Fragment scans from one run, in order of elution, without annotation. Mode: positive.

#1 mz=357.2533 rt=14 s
357.250 100
84.081 52
124.076 48
229.155 35
312.202 33
142.087 27
70.066 23
267.182 20
179.118 18
197.140 17

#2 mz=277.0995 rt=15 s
155.028 100
201.033 72
111.002 39
156.035 36
111.985 36
157.043 23
129.996 17
101.017 13
86.006 10
84.044 10

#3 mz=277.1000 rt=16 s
155.028 100
201.033 74
156.035 32
111.001 32
111.985 28
129.996 20
157.043 20
84.044 12
86.006 11
130.049 10

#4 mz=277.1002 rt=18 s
155.027 100
201.033 62
156.035 29
111.985 24
157.042 22
111.001 18
129.996 17
86.006 10
84.045 8
101.017 8

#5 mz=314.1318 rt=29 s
255.091 100
211.066 15
120.082 13
184.057 12
256.094 11
152.026 8
140.028 8
172.055 7
212.069 6
224.071 5

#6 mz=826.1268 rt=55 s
622.028 100
205.097 27
188.071 26
623.033 16

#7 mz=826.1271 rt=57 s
622.028 100
188.071 23
205.096 19
623.029 14
189.074 5

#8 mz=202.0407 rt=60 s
118.065 100
146.060 89
144.081 35
143.073 29
132.081 22
142.065 18
188.071 17
115.055 16
170.060 15
130.065 14

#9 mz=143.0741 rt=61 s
115.055 100
117.058 64
143.072 36
91.054 34
89.039 20
116.058 18
118.063 18
90.048 13
141.054 11
140.053 7

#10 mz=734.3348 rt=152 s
274.093 100
314.172 48
292.106 33
204.088 27
275.096 14
197.045 10
510.291 10
186.076 9
256.083 8
644.018 7

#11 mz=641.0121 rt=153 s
274.093 100
625.355 64
602.026 38
126.062 37
292.104 29
197.047 28
238.068 25
314.158 23
626.350 23
522.145 22

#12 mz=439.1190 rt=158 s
439.114 100
421.104 78
245.072 51
263.082 26
422.107 17
305.094 12
204.034 9
287.083 9
246.076 7
217.079 5

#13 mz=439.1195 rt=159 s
421.104 100
439.115 97
245.073 63
263.082 38
422.106 21
287.083 14
305.094 9
233.037 9
246.079 9
204.034 8

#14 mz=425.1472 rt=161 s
425.142 100
70.065 11
143.083 8
291.750 6
127.039 6
282.136 6
72.081 5
264.127 5
176.115 5
247.106 5

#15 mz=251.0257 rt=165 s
177.023 100
159.012 85
195.033 46
56.965 15
201.045 14
103.054 9
160.015 7
199.033 7
145.027 6
205.017 6

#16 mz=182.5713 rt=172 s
163.064 100
175.070 85
136.056 81
148.054 81
84.959 80
135.049 73
177.082 69
174.985 57
154.067 56
161.051 54

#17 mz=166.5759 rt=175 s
136.055 100
163.067 69
148.056 61
155.061 42
135.049 33
116.049 32
84.960 28
132.025 24
128.051 24
161.027 18

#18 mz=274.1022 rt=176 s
231.056 100
148.055 40
136.056 36
163.070 19
155.061 17
232.058 13
135.050 13
249.068 11
175.031 10
116.051 9

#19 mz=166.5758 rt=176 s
136.056 100
163.067 98
148.056 89
155.061 48
135.047 37
116.049 36
84.960 29
128.050 23
134.059 19
134.040 18

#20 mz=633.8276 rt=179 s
187.108 100
300.156 27
187.072 16
86.098 15
188.111 14
70.065 9
288.156 8
615.815 7
289.157 6
272.164 6

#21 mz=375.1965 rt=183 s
245.109 100
288.154 33
204.069 25
224.142 19
246.113 18
252.141 16
332.143 16
203.059 15
268.149 15
191.062 14

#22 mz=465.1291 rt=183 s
326.095 100
344.106 93
447.112 81
465.126 56
327.100 31
360.086 24
378.093 23
257.070 22
448.108 20
407.190 19

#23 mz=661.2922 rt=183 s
187.109 100
362.101 54
475.185 18
231.062 17
447.189 12
286.099 12
188.110 12
70.069 10
334.105 9
332.145 8

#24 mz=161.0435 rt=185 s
130.066 100
118.066 55
143.074 45
117.058 44
132.081 33
115.055 30
142.067 14
116.063 9
105.071 9
144.074 8

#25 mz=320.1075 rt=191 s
217.041 100
257.072 22
302.095 18
320.110 10
218.041 9
258.077 8
303.097 8
189.083 7
130.066 5
275.086 4

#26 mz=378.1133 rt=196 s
217.042 100
360.098 62
378.111 58
257.073 41
218.045 25
258.073 21
361.103 13
275.084 12
173.062 8
110.070 7

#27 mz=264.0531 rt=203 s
262.048 100
253.043 89
175.075 61
252.076 58
159.078 48
225.069 45
209.128 42
109.064 33
81.072 32
107.084 32

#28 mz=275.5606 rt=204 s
262.056 100
216.036 60
247.064 60
253.044 55
270.061 50
113.967 48

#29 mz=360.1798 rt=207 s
360.175 100
346.118 80
283.038 27
287.136 26
357.668 21
199.177 21
187.034 19
268.983 19
70.066 19
273.125 19

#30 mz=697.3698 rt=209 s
697.363 100
337.141 5
116.070 5
213.126 4
497.052 4

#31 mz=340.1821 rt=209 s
340.179 100
337.677 29
85.027 28
89.059 28
295.136 27
254.090 25
161.055 23
338.182 20

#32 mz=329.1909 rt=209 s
314.131 100
288.150 53
245.111 25
268.146 13
147.044 13
231.059 12
231.092 8
148.047 7
273.093 7
239.114 6

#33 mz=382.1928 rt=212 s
382.188 100
379.675 8
120.081 6
295.199 5
312.967 5
287.048 5
123.090 4
380.200 4
293.188 4

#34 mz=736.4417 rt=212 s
644.019 100
326.204 34
410.101 31
131.071 30
155.070 30
299.169 30
177.109 28
528.289 27
534.762 27
239.117 26

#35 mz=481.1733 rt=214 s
481.168 100
317.085 20
349.132 7
120.081 7
343.132 6
89.060 6
203.106 6
256.097 6
279.137 6
186.064 6

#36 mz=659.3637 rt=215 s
229.156 100
333.144 35
493.295 30
659.355 22
228.097 21
246.110 20
493.787 20
230.160 19
175.071 19
376.224 14

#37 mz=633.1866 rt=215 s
633.179 100
331.100 13
483.104 4
332.104 4
326.068 3
399.092 3
129.108 3
177.056 3
487.118 3
213.121 3

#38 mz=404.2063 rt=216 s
404.202 100
402.247 4
401.690 3
331.175 2
402.201 2
375.193 2
112.992 2
379.676 2
99.044 2
135.119 2

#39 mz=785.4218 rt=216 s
785.410 100
460.214 2
245.123 2
694.866 2
403.716 2
609.001 2

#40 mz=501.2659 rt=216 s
501.259 100
498.251 22
498.753 7
197.082 7
499.757 4
89.061 4
163.045 4
499.262 4
86.097 4
401.119 3

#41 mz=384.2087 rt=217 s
384.205 100
338.186 16
381.202 7
382.202 7
210.084 6
89.061 5

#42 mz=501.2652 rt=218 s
501.262 100
133.084 24
483.165 9
498.243 7
151.097 7
327.201 6
305.151 6
199.099 6
443.009 6
110.076 6

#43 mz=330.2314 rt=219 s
85.029 100
245.109 41
314.129 22
231.058 17
231.091 10
205.075 9
288.150 9
330.236 8
189.043 7
204.069 7

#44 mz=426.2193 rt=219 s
426.215 100
423.707 8
423.205 8
253.134 3
385.113 3
156.077 3
69.034 3
261.134 2
133.087 2
137.061 2

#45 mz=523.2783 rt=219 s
523.272 100
520.266 20
520.765 12
367.114 7
349.092 5
521.274 5
111.047 3
385.115 3
521.771 2
393.214 2

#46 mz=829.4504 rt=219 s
829.441 100
205.128 3

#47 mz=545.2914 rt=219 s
545.290 100
512.215 10
465.180 8
542.782 8
530.221 6
457.204 6
543.304 6
542.274 6
389.096 5
440.192 5

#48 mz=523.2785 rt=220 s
523.273 100
520.265 15
227.175 12
520.768 11
295.166 5
228.180 5
111.042 5
89.058 5
296.167 4
199.179 4

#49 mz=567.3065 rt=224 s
567.298 100
564.286 12
564.787 6
536.262 6
565.290 5
535.756 4
89.061 3
526.754 3
133.085 3
565.768 3

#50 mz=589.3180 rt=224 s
589.313 100
586.311 11
414.198 7
586.810 5
133.085 5
289.185 4
538.972 4
89.060 4
151.075 4
173.081 3

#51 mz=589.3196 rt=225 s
586.302 100
133.088 62
89.062 57
414.192 37
396.185 35
587.299 34
239.150 31
415.205 31
177.108 26
586.813 25

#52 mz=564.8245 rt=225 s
133.087 100
535.759 87
287.145 47
536.267 45
536.772 43
89.061 43
393.213 41
526.761 40
199.100 38
261.135 37

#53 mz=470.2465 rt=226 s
470.242 100
467.729 7
467.233 4
468.162 3
468.228 3
450.091 2
468.308 2

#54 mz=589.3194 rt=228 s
589.312 100
586.305 10
586.802 7
587.307 4
89.059 2
587.804 2
133.084 2
175.092 1
177.109 1
305.158 1

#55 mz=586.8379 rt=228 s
89.061 100
133.087 53
177.112 35
287.083 26
283.182 25
558.020 24
415.244 24
481.258 23
407.173 23
521.517 23

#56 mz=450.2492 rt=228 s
450.243 100
274.145 27
189.055 12
448.226 10
447.237 8
275.197 6
362.136 5

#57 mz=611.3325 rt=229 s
611.324 100
608.314 15
608.817 7
133.085 4
609.322 3
89.060 3
177.112 2
609.829 1
217.104 1
195.121 1

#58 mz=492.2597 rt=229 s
492.254 100
489.246 17
475.175 6
299.136 4
130.082 4
288.927 4
489.759 4
437.234 4
155.074 4
418.221 4

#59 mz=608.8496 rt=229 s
133.085 100
89.060 67
287.146 59
437.235 55
305.161 53
261.136 52
217.104 48
600.848 36
349.184 35
177.113 32

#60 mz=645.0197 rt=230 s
611.331 100
611.824 84
619.313 55
619.808 49
620.312 27
622.317 22
305.165 22
177.116 21
612.831 16
621.318 16

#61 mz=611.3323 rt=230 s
611.325 100
608.319 11
133.087 5
608.819 5
89.059 4
609.319 3
609.817 2
397.196 2
177.113 1
437.233 1

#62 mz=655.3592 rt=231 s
655.350 100
652.339 14
652.846 8
653.344 5
89.059 3
653.283 3
217.107 2
644.351 2
480.223 2
546.970 2

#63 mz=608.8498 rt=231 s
133.087 100
89.060 68
177.113 50
261.133 47
331.170 45
175.095 43
397.207 36
287.150 34
155.067 34
223.112 31

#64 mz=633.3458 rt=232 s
633.339 100
630.331 12
630.830 8
133.086 4
631.333 3
89.060 3
177.111 1
622.355 1
261.131 1
349.184 1

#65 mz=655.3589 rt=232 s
655.352 100
652.342 14
652.843 8
177.111 7
89.058 5
133.087 5
283.174 4
653.335 4
622.022 3
419.227 3

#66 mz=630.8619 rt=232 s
89.060 100
133.087 73
177.108 31
371.234 26
305.157 24
349.182 23
419.225 16
622.852 15
332.179 11
222.138 11

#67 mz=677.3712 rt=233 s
677.362 100
674.359 15
674.854 10
675.354 7
133.087 3
490.192 3
675.269 2
666.370 2
658.263 2
257.220 2

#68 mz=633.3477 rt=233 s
133.086 100
630.328 86
89.060 74
177.113 39
630.829 36
631.329 33
243.123 31
331.174 26
219.124 17
157.088 16

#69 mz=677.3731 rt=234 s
677.364 100
674.356 18
674.863 17
133.087 9
675.350 5
622.035 3
666.362 3
647.274 3
675.858 3
462.258 2

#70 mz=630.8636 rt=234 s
133.086 100
89.060 62
177.111 50
87.044 25
287.148 24
243.123 15
175.097 15
348.977 15
622.027 13
327.199 11

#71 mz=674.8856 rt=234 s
133.086 100
673.304 33
89.060 30
305.154 24
131.073 24
537.539 20
173.077 20
349.179 19
501.966 18
355.160 17

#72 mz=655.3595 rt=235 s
655.351 100
652.343 14
652.845 12
133.087 5
177.113 5
653.338 4
305.160 2
437.237 2
89.060 1
653.846 1

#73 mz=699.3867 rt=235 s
699.378 100
696.367 12
133.086 11
696.875 10
697.369 10
622.031 6
644.008 5
688.887 5
697.880 5
349.188 4

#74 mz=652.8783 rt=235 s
133.086 100
177.113 40
243.124 29
89.058 23
239.150 20
525.289 20
437.225 19
113.060 18
287.140 16
393.205 15

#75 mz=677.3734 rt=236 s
674.357 100
674.857 60
133.087 37
89.059 28
675.359 22
243.124 11
481.264 11
261.132 11
666.368 10
177.114 9

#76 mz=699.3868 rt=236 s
699.378 100
133.087 24
644.015 15
696.377 12
697.393 9
697.358 8
371.236 6
89.061 6
177.115 5
261.127 5

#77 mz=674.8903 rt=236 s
133.086 100
177.111 86
666.370 48
89.060 47
437.234 36
349.187 33
666.876 27
375.202 26
243.119 25
155.069 23

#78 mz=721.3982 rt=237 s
721.389 100
718.379 17
718.881 11
710.401 6
221.138 5
89.061 5
622.036 5
655.850 4
177.107 3
133.087 3

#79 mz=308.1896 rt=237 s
85.029 100
147.081 64
156.077 56
108.044 46
92.051 41
156.011 19
141.053 16
154.061 14
165.091 14
173.060 12

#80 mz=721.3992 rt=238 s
721.389 100
177.114 11
718.391 10
719.386 9
133.086 7
718.894 6
89.060 4
710.408 4
175.098 4
287.155 3

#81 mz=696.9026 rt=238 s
133.086 100
688.889 42
177.113 39
331.172 37
437.237 37
89.059 29
525.286 24
261.129 22
239.155 21
349.178 20

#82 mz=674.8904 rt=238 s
133.085 100
89.059 79
177.114 78
221.139 23
283.178 21
225.114 19
243.120 19
437.234 19
415.254 19
666.873 18

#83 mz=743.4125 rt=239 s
740.397 100
740.893 51
133.085 37
177.112 34
705.979 29
393.205 24
741.406 21
732.406 18
724.363 17
644.014 16

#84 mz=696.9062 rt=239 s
133.086 100
89.060 54
177.112 41
437.237 20
481.263 20
349.183 19
243.121 16
175.099 15
283.175 11
375.203 10

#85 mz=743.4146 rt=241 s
743.405 100
740.399 21
133.086 11
741.402 11
740.896 10
177.110 10
305.157 5
511.319 5
195.120 4
349.183 4

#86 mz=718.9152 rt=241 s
133.086 100
89.060 67
177.112 49
710.906 34
710.406 31
349.186 28
522.124 26
525.279 25
243.126 21
305.166 19

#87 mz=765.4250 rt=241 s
763.409 100
762.906 97
644.006 68
177.112 61
762.409 51
349.189 32
143.034 28
89.060 28
762.368 27
671.056 25

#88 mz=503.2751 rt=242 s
501.258 100
501.598 98
393.205 34
299.134 27
481.256 22
417.706 20
437.234 20
486.562 19
311.157 18
448.727 18

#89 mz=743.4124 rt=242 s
740.395 100
133.086 87
740.897 83
221.140 26
177.111 25
134.089 25
741.389 25
155.071 23
741.900 20
89.059 19

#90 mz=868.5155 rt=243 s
868.506 100
866.492 2

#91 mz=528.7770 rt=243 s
528.771 100
457.206 4
302.220 4
457.709 4
337.086 3
89.062 3
314.221 3
520.271 3
519.764 3
332.228 3

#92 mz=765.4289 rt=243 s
133.086 100
762.406 84
177.113 65
762.910 53
89.061 47
763.413 43
763.923 36
644.007 26
754.414 23
299.137 19

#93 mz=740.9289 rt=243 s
133.086 100
177.115 35
175.096 19
89.059 16
327.208 15
331.178 14
221.139 12
481.258 11
113.059 11
739.368 11

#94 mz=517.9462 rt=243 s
517.942 100
515.930 28
516.269 19
89.061 12
416.353 10
488.123 9
497.144 8
498.710 7
87.045 6
456.195 5

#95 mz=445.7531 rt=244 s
445.748 100
398.343 8
399.346 4
179.071 2
270.174 2
443.882 2
295.088 2

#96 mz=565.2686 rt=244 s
389.231 100
565.264 89
562.399 18
390.233 12
470.282 10
233.071 7
299.138 7
423.203 7
371.227 5
468.121 4

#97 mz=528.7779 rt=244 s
412.288 100
133.088 85
314.220 84
89.059 80
520.770 65
446.247 63
331.226 63
355.094 60
332.234 60
349.192 59

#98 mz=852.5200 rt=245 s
852.511 100

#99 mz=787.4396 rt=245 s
787.428 100
784.930 17
784.418 10
777.449 6
133.085 6
776.948 6
437.238 6
785.442 4
131.071 4
776.434 3

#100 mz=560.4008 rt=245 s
560.395 100
420.068 1
140.081 1
387.177 1
389.231 1
220.932 1

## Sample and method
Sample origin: Homo sapiens
Mass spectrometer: maXis
Preparation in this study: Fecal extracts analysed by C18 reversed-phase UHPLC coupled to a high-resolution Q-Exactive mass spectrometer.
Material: feces
Clinical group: Crohn's disease
Title: IBD Severity Part 2 Human Samples
Tags: Human, IBD, Fecal, Serum
